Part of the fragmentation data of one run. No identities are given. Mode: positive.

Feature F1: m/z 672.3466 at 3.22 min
196.892,14.6 215.041,15.2 243.980,16.5 253.099,13.3 283.133,25.9
312.945,13.9 315.997,17.1 331.216,12.7 366.943,13.3 398.009,20.2
528.114,19.0 541.961,16.5 579.622,17.1 613.342,55.1 614.347,41.8
615.371,20.2 631.934,20.2 672.350,100.0

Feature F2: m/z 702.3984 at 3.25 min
177.112,5.4 229.075,3.6 239.088,3.0 328.887,4.5 358.357,4.7
380.090,3.9 394.192,3.0 398.167,3.8 429.745,4.5 465.211,3.9
629.118,3.4 644.003,4.9 657.992,3.8 682.426,3.7 685.182,5.0
699.428,9.1 700.218,3.6 702.403,100.0

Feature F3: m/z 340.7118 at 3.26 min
89.058,100.0 93.079,8.0 102.058,12.0 113.056,9.0 124.079,23.6
124.990,14.3 133.083,62.8 175.098,10.6 177.111,36.2 178.114,12.0
199.125,19.9 212.039,7.3 217.109,19.3 222.135,8.6 243.143,15.3
265.164,16.9 299.014,9.0 331.216,7.6

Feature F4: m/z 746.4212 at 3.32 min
90.063,8.8 119.084,9.2 311.048,10.5 314.025,10.5 339.102,8.8
355.397,7.5 432.891,8.8 438.247,7.5 619.032,8.8 619.160,7.5
675.583,7.8 677.146,12.1 693.960,8.5 702.680,8.8 723.130,7.8
743.479,8.2 744.221,7.8 746.424,100.0

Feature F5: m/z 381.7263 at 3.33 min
89.056,51.4 131.068,22.6 133.086,66.1 166.091,100.0 168.006,18.6
177.111,44.6 188.106,44.6 210.117,57.6 232.129,55.4 254.139,37.8
276.163,19.2 298.164,27.7 345.197,18.1 358.925,26.5 362.225,19.2
373.219,93.7 373.703,18.6 374.234,21.5

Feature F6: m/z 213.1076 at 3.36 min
83.082,6.9 124.116,5.3 125.037,10.2 163.900,6.6 171.090,6.6
173.151,8.2 195.113,7.2 213.109,100.0

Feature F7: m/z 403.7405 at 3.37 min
89.060,100.0 117.088,12.6 133.083,44.1 166.087,23.2 177.115,20.9
188.101,77.9 199.123,13.4 210.119,22.0 232.133,21.3 245.940,14.2
254.150,13.0 265.163,13.4 289.937,13.4 382.018,30.3 384.229,15.0
395.228,58.7 395.729,15.7 396.226,14.2

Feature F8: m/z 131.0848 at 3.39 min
86.095,5.7 87.043,10.4 97.007,7.2 116.036,7.6 116.063,13.8
122.018,13.2 131.084,100.0

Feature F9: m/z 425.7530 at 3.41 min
89.059,27.5 90.061,13.6 105.071,15.3 133.084,100.0 134.093,12.5
144.074,30.3 166.088,20.9 168.104,12.9 177.114,22.6 178.113,18.8
188.101,59.2 210.110,37.3 232.132,25.8 254.139,24.4 261.986,13.2
409.248,12.5 417.244,49.5 417.740,18.8

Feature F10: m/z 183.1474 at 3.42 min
74.932,6.4 85.064,6.9 97.968,5.9 98.060,4.3 123.971,7.6
131.974,15.0 140.991,5.6 141.955,17.8 142.945,6.6 145.100,7.6
156.138,100.0 159.967,30.0 165.127,5.3 166.990,6.9 177.966,5.6
178.980,5.3 179.942,7.6 183.148,54.4

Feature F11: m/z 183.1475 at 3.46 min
97.967,6.0 109.100,3.4 113.961,3.1 124.950,3.1 131.974,3.1
137.063,2.9 140.048,5.4 141.952,3.6 142.959,2.8 143.973,3.8
156.136,100.0 159.965,3.4 167.140,2.6 168.088,4.4 177.958,3.6
183.148,40.5

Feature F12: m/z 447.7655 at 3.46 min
89.060,86.6 133.083,69.3 155.099,43.3 161.002,42.5 165.019,24.4
188.097,26.8 199.098,47.2 208.989,36.2 210.113,52.0 215.046,25.2
217.099,27.6 221.137,28.3 240.115,33.1 276.140,29.1 436.761,33.9
437.277,40.9 439.259,100.0 439.740,37.8

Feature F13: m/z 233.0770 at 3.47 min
88.076,6.4 109.030,2.2 152.943,2.4 172.101,2.0 186.977,2.2
189.045,1.5 233.076,100.0

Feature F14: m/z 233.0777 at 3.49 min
88.077,8.4 136.071,4.3 149.016,5.5 149.938,2.8 173.091,4.1
187.002,3.8 190.065,4.1 190.974,5.2 192.020,4.3 199.921,4.3
204.132,4.6 233.075,100.0

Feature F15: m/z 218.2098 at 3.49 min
95.015,9.0 178.950,5.5 184.954,4.6 195.020,6.2 200.199,4.8
212.950,4.6 218.210,100.0

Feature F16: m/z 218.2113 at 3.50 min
98.975,5.4 106.085,5.0 130.996,4.0 148.935,4.0 159.007,5.4
159.975,4.3 184.956,3.8 200.200,8.3 214.944,6.1 218.208,100.0

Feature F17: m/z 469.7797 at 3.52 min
89.059,100.0 133.084,52.1 144.077,28.2 145.077,29.1 177.110,76.1
188.103,28.2 195.102,43.6 276.140,29.9 291.190,29.1 317.733,37.6
338.177,32.5 449.173,26.5 450.267,28.2 458.809,29.9 461.268,29.9
461.693,29.1 462.273,30.8 467.458,26.5

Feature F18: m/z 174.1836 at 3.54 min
111.046,8.1 132.015,11.9 132.960,7.2 150.012,18.2 153.008,6.0
153.128,6.6 156.168,5.3 174.185,100.0

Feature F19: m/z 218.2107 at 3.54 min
154.933,7.1 164.034,10.5 169.985,6.8 177.966,6.5 185.955,5.3
187.069,8.7 190.105,14.9 194.982,7.1 199.170,5.6 201.117,7.1
212.932,7.4 212.957,7.1 218.209,100.0

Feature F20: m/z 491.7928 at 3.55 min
87.040,44.6 89.059,90.4 133.084,100.0 144.072,25.4 166.087,23.7
167.009,32.8 177.106,29.4 188.102,70.1 210.115,22.0 232.128,37.8
254.139,37.8 276.155,29.4 278.947,21.5 446.972,24.9 472.289,34.5
480.790,28.2 483.285,69.5 483.780,59.9

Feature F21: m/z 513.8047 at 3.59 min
89.060,100.0 133.084,65.2 134.088,21.3 143.041,24.1 144.074,22.0
177.108,51.1 188.101,69.5 232.126,50.3 243.147,23.4 254.147,46.8
274.195,24.1 489.752,21.3 494.826,26.2 496.762,23.4 502.818,43.3
505.290,32.6 505.761,26.2 513.800,34.7

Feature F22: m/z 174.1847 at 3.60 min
86.096,4.2 90.055,4.5 90.899,4.2 104.006,5.1 129.083,5.2
133.920,3.2 146.152,6.9 154.959,3.0 163.050,2.9 174.183,100.0

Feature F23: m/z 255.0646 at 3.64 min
123.036,4.7 149.061,7.1 158.927,5.5 169.070,5.9 171.078,5.9
177.125,4.7 179.101,4.7 181.058,4.3 181.120,4.9 184.048,4.7
185.043,3.7 198.060,6.5 213.109,7.9 227.064,3.9 231.031,4.3
238.056,4.7 239.149,14.8 255.063,100.0

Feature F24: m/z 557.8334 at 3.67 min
87.042,31.8 102.065,27.4 133.088,45.2 144.075,30.7 166.091,22.9
177.112,67.0 211.072,23.5 254.140,45.2 459.746,23.5 519.035,21.2
527.813,31.3 538.835,26.2 547.355,27.4 547.844,42.5 549.323,95.5
549.817,100.0 550.322,36.9 555.187,24.6

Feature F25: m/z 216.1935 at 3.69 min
84.959,6.4 86.060,15.9 97.096,5.1 118.082,6.7 128.946,6.7
151.887,6.7 151.933,6.7 176.939,6.2 192.974,4.1 194.945,5.9
197.141,7.2 197.194,6.2 198.185,84.6 198.995,7.2 199.192,5.4
216.196,100.0

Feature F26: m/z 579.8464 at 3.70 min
89.059,64.2 133.083,39.9 133.103,17.9 177.112,67.6 221.139,20.2
289.953,24.3 320.269,20.8 339.897,18.5 369.163,27.2 485.951,23.7
496.237,22.5 539.235,18.5 561.349,19.1 563.271,47.4 571.323,45.1
571.831,31.2 577.367,30.1 579.854,100.0

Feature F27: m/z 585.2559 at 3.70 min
89.062,13.7 115.958,8.3 135.079,9.6 136.914,6.2 145.014,5.9
165.097,12.1 205.017,6.5 323.084,7.2 340.169,8.5 394.964,7.0
409.400,6.5 430.048,6.2 557.971,9.0 580.739,6.5 582.326,100.0
582.827,56.6 583.334,26.9 585.249,55.8

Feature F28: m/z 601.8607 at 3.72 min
89.059,42.4 90.060,22.3 124.085,41.3 133.087,42.4 144.080,29.9
166.091,32.1 177.112,40.8 210.117,30.4 276.156,19.6 337.077,18.5
349.204,25.0 443.103,21.2 590.862,25.0 591.877,18.5 593.339,35.9
599.873,20.1 600.317,28.3 601.865,100.0

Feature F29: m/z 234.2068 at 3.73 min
105.066,5.6 118.088,6.1 122.011,7.4 133.062,6.4 134.096,6.4
161.915,8.4 175.149,5.1 186.187,33.3 187.187,8.4 192.947,6.4
215.160,8.2 216.185,6.1 234.209,100.0

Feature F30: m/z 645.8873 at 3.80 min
123.111,8.0 133.083,26.4 177.103,8.9 221.129,8.6 265.163,20.1
284.094,10.2 313.201,10.5 327.309,8.6 381.190,11.8 442.214,10.8
508.178,8.0 529.024,8.0 547.312,9.2 553.183,8.6 568.863,8.0
643.918,12.4 644.012,100.0 645.879,19.4

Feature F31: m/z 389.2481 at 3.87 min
115.957,3.4 200.079,2.5 213.119,3.8 273.075,2.9 274.925,2.7
276.063,2.7 286.930,3.1 323.006,2.8 323.887,3.8 324.389,3.7
332.847,3.1 351.079,3.0 353.872,3.2 357.710,3.3 371.273,2.8
372.068,2.5 387.239,12.4 389.251,100.0

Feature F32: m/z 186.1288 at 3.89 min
75.025,18.8 84.953,5.2 93.036,7.9 127.088,18.2 128.100,11.2
145.100,23.1 153.089,9.1 161.957,7.0 163.113,100.0 164.119,15.5
165.110,6.1 181.126,35.9

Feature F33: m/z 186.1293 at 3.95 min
75.024,6.8 79.022,10.2 81.000,8.9 84.958,13.3 85.048,9.6
89.038,7.5 95.014,9.2 98.983,7.8 127.090,21.5 136.950,6.8
145.103,15.4 145.930,15.7 146.105,7.5 163.113,100.0 176.027,9.9
181.123,37.9 181.967,7.2 186.129,19.1

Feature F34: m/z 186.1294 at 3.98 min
83.085,8.4 84.963,5.7 89.042,4.0 97.968,3.6 125.983,5.2
127.092,24.4 128.096,5.8 135.991,3.6 143.996,4.2 145.099,7.5
156.959,3.6 159.007,3.6 163.113,100.0 164.113,4.9 167.046,3.6
181.123,28.1 181.944,5.1 186.127,15.4

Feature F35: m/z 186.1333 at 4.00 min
89.041,14.1 127.093,26.0 127.974,24.3 145.102,18.9 146.959,8.2
162.003,15.0 163.112,100.0 166.118,6.5 177.013,5.1 181.124,38.4
181.948,7.6 186.136,7.9

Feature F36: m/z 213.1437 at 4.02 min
85.020,4.4 87.039,3.0 149.938,4.1 155.069,4.3 170.961,3.7
173.896,4.8 195.030,6.4 195.125,19.5 195.176,3.6 213.145,100.0

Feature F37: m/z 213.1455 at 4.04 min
125.982,6.9 177.121,8.3 179.027,8.6 188.928,10.7 195.116,18.0
202.875,6.6 213.144,100.0

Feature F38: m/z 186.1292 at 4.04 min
93.036,7.7 117.034,9.0 117.973,5.6 127.092,10.5 128.096,4.4
135.943,6.2 140.996,8.5 145.100,10.3 147.109,5.6 163.028,6.4
163.089,14.4 163.116,100.0 163.936,6.9 164.110,8.7 168.187,5.1
181.123,8.7 186.127,26.4

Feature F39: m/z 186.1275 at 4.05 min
75.025,9.1 103.054,5.9 118.067,6.4 127.093,23.5 130.997,4.0
145.105,48.4 155.058,9.9 163.115,100.0 164.114,6.2 175.091,5.4
176.191,4.4 181.008,5.9 181.075,5.9 181.126,14.3 181.946,4.7

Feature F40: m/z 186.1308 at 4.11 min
89.042,4.3 102.970,4.5 103.043,5.3 127.094,33.2 129.086,4.9
131.973,5.3 137.974,4.9 139.079,4.9 143.957,5.7 144.967,6.6
145.104,31.7 146.106,6.8 161.092,5.1 163.112,100.0 164.120,4.5
180.884,4.5 181.125,31.5 181.956,4.5

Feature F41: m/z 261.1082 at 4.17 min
136.928,6.6 147.115,5.2 151.951,6.6 167.135,8.2 170.123,7.1
173.139,10.4 223.025,5.5 234.954,6.3 238.037,4.7 238.983,5.8
261.107,100.0

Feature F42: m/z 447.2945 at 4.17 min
105.015,2.5 160.988,2.6 184.851,2.7 237.013,2.5 265.124,2.7
270.071,2.5 309.154,2.7 314.112,2.5 318.978,2.6 371.961,3.1
407.173,2.6 427.340,5.6 428.312,18.3 429.317,4.0 431.328,3.0
444.991,2.7 445.298,3.9 447.293,100.0

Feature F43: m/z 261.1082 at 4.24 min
97.063,3.1 163.049,3.9 201.147,3.0 211.024,3.6 214.211,2.7
215.026,2.8 219.100,2.7 261.111,100.0

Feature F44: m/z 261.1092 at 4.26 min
99.973,3.2 123.079,2.7 137.005,3.4 152.921,2.7 153.037,3.3
155.970,2.6 173.053,3.7 176.992,3.6 200.871,3.7 202.010,2.7
203.105,3.5 214.211,5.0 215.017,2.7 218.148,2.5 241.904,2.3
244.131,2.9 245.229,3.2 261.108,100.0

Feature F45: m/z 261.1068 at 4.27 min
125.022,6.0 128.995,7.5 149.019,11.9 151.972,8.8 167.037,5.3
183.156,4.2 214.212,9.3 242.215,4.2 244.785,8.8 259.006,7.7
259.118,17.7 261.110,100.0

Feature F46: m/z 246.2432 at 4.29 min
124.084,7.3 133.107,9.8 143.084,5.0 151.088,7.3 186.996,4.7
187.021,7.3 189.010,4.7 205.011,8.4 213.040,6.7 226.969,6.4
228.235,19.3 246.240,100.0

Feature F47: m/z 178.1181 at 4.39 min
91.053,16.1 97.990,15.8 119.044,6.0 120.050,5.1 131.001,6.5
143.067,7.1 152.025,9.2 156.055,8.9 178.121,100.0

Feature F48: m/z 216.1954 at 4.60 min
74.928,2.9 87.044,7.7 128.060,2.4 133.922,2.5 156.171,2.9
159.005,3.2 174.152,2.2 174.183,77.2 175.188,13.1 183.094,4.7
186.988,2.2 198.186,12.3 199.185,2.7 205.068,2.5 211.058,2.5
216.193,100.0

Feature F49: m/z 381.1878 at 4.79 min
151.101,9.2 159.008,8.1 165.062,7.5 171.122,7.5 179.028,9.5
240.921,13.9 241.102,8.1 256.898,8.4 279.937,8.1 292.136,11.3
319.148,9.0 321.013,7.5 321.169,38.7 322.174,8.7 339.308,8.7
352.149,8.1 379.075,8.7 381.192,100.0

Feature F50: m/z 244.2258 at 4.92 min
131.028,6.5 141.056,4.3 177.018,6.0 184.166,4.3 198.221,19.3
199.221,8.0 223.017,6.5 226.081,3.9 244.224,100.0

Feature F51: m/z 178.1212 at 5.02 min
91.050,8.2 119.044,17.5 120.053,6.3 152.085,7.1 178.122,100.0

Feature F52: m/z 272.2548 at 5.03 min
80.947,8.4 100.076,24.1 116.075,24.1 143.102,12.0 164.110,15.7
168.049,18.3 179.194,11.0 188.878,9.9 231.139,13.1 254.249,100.0
255.189,10.5 255.254,12.6 256.262,13.1 259.910,11.0 272.253,51.3

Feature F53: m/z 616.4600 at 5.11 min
212.914,68.9 228.910,52.2 243.938,58.5 245.936,100.0 246.919,90.1
247.931,73.9 248.915,45.0 267.941,51.8 287.943,56.3 331.950,68.0
393.973,58.5 413.976,43.2 455.988,52.7 475.993,52.7 477.987,57.7
494.005,46.9 540.004,89.6 616.467,65.8

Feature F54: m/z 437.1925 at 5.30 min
190.844,5.9 196.087,5.6 223.177,4.6 304.119,4.4 324.190,4.2
336.839,5.9 371.042,4.6 371.175,4.2 373.133,5.2 384.143,9.2
391.449,7.1 405.167,6.3 412.138,9.4 418.714,7.3 428.192,4.8
430.134,7.7 435.190,6.5 437.196,100.0

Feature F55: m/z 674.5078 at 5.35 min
117.090,61.5 175.131,23.1 232.022,15.4 343.130,23.7 357.145,59.0
357.175,15.4 359.141,41.0 359.237,16.0 383.268,17.9 496.598,23.7
500.091,16.0 580.072,19.2 587.334,18.6 595.763,18.6 658.381,19.2
658.496,16.7 672.216,24.4 674.510,100.0

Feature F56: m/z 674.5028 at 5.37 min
114.980,16.5 117.089,33.5 133.079,18.0 173.093,14.5 173.136,14.5
175.087,19.0 175.134,37.5 330.208,17.0 333.035,16.5 343.129,50.0
358.152,18.5 359.146,28.5 390.176,14.0 537.281,15.5 610.311,16.5
657.451,15.5 658.490,23.5 674.498,100.0

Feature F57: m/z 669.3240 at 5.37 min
173.075,6.6 335.173,4.9 337.163,7.2 341.113,5.5 341.153,5.3
343.123,5.3 357.147,100.0 358.146,12.9 375.148,6.4 383.189,5.3
441.005,5.1 479.201,6.4 484.101,4.9 489.339,5.1 565.113,5.1
622.027,6.8 622.951,5.9 660.073,10.6

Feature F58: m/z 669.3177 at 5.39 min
158.001,7.5 164.019,8.1 188.101,8.7 194.113,8.7 199.115,8.1
266.173,7.5 339.202,6.8 357.146,100.0 358.152,25.1 369.133,7.5
427.307,7.8 477.128,7.1 525.059,7.5 608.287,6.8 622.039,7.1
624.253,9.0 657.474,7.1 666.533,10.6

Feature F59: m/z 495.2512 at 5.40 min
104.110,39.8 122.101,44.1 175.146,80.6 184.070,53.7 235.169,83.8
242.074,43.0 315.191,37.6 355.209,44.1 377.190,63.4 387.144,54.8
405.161,100.0 415.237,43.0 416.251,36.6 435.232,96.7 437.199,57.0
489.199,37.6 493.237,45.1 493.276,38.7

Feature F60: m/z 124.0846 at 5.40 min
99.950,6.1 107.051,4.6 124.087,100.0

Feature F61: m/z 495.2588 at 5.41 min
120.090,14.0 176.154,24.1 184.074,15.5 235.171,14.4 259.005,11.5
283.052,15.5 375.214,20.9 377.189,15.5 405.156,32.4 406.184,13.3
425.147,12.2 435.230,17.3 436.238,14.4 438.211,14.0 439.012,15.8
446.143,15.5 493.245,26.3 495.260,100.0

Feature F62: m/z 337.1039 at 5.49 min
105.067,5.2 145.016,4.6 163.058,6.3 164.046,6.0 224.108,9.3
235.010,6.3 243.038,4.9 261.180,7.1 278.932,4.9 307.178,9.6
321.247,5.7 335.157,5.2 335.218,13.1 337.107,100.0

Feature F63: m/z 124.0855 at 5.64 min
78.032,6.4 79.055,9.3 98.058,6.4 124.086,100.0

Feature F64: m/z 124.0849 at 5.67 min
83.059,6.2 99.943,5.5 124.086,100.0

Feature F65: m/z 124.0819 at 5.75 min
90.949,7.4 124.086,100.0

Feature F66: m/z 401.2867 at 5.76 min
113.961,13.2 115.959,21.2 143.012,9.3 183.021,6.3 202.990,7.6
203.179,8.3 256.106,7.0 290.247,6.3 346.991,9.6 376.997,12.9
377.996,9.3 378.173,6.6 378.998,12.2 381.198,8.3 387.018,7.6
398.116,9.3 399.309,6.6 401.290,100.0

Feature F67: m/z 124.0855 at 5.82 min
123.046,10.5 123.091,15.0 123.720,7.5 124.085,100.0 124.431,8.2

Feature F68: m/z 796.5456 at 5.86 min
140.070,6.1 147.119,4.7 227.124,5.7 274.109,9.7 372.162,4.8
380.783,8.3 429.278,5.7 495.215,5.2 519.165,6.1 613.076,4.7
666.116,6.3 721.440,4.7 748.002,5.0 749.081,6.1 792.595,5.6
792.886,4.7 794.007,5.9 796.548,100.0

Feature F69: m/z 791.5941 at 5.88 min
117.090,85.6 157.086,28.9 170.083,24.4 175.131,60.0 233.175,26.7
309.227,26.7 313.271,100.0 363.201,25.6 366.143,27.8 474.279,24.4
483.212,26.7 645.002,24.4 694.476,24.4 737.372,30.0 754.465,26.7
775.562,26.7 777.420,27.8 791.593,53.4

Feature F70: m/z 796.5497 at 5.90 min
144.091,3.5 178.953,3.5 245.228,6.6 313.276,5.0 365.235,5.0
374.169,4.4 436.278,3.2 437.261,3.2 451.204,3.4 451.255,3.2
454.293,8.9 463.282,3.5 485.318,3.2 641.877,3.4 659.329,3.4
716.531,3.2 793.435,3.8 796.550,100.0

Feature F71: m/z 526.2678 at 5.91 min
95.085,18.4 133.082,17.6 147.118,42.4 203.180,33.2 286.180,16.4
345.201,36.4 405.221,56.0 406.239,20.0 437.082,14.8 445.325,16.4
459.167,13.6 463.259,18.4 464.279,22.0 465.250,84.0 466.252,38.8
523.293,44.8 524.287,26.0 526.270,100.0

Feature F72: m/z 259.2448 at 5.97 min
83.083,2.0 85.099,2.7 90.053,1.8 121.053,3.6 136.044,2.6
147.918,2.6 195.036,3.9 209.127,2.8 212.237,14.0 215.028,2.5
230.207,6.2 230.247,100.0 231.251,17.6 232.249,1.8 240.229,49.3
241.236,8.6 256.884,3.2 259.245,76.3

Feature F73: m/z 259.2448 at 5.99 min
90.054,2.2 201.993,2.4 203.027,3.3 212.233,9.0 213.237,4.6
224.087,3.0 230.015,1.8 230.207,5.7 230.247,100.0 231.252,11.9
232.255,2.4 236.002,3.3 240.230,49.3 240.264,3.6 241.234,4.8
242.219,3.5 257.107,2.2 259.247,50.3

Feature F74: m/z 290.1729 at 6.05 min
163.142,6.5 175.155,9.7 187.098,4.9 206.138,5.4 223.120,6.2
226.967,5.1 232.092,12.9 246.115,19.1 247.118,5.4 262.143,27.0
271.277,4.3 290.173,100.0

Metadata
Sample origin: Homo sapiens
Instrument: maXis impact HD
Method: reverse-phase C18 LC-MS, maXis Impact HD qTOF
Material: stool (fecal swab)
Extract: 90% ethanol-water
Title: American Gut Phase 1 - Metabolomics
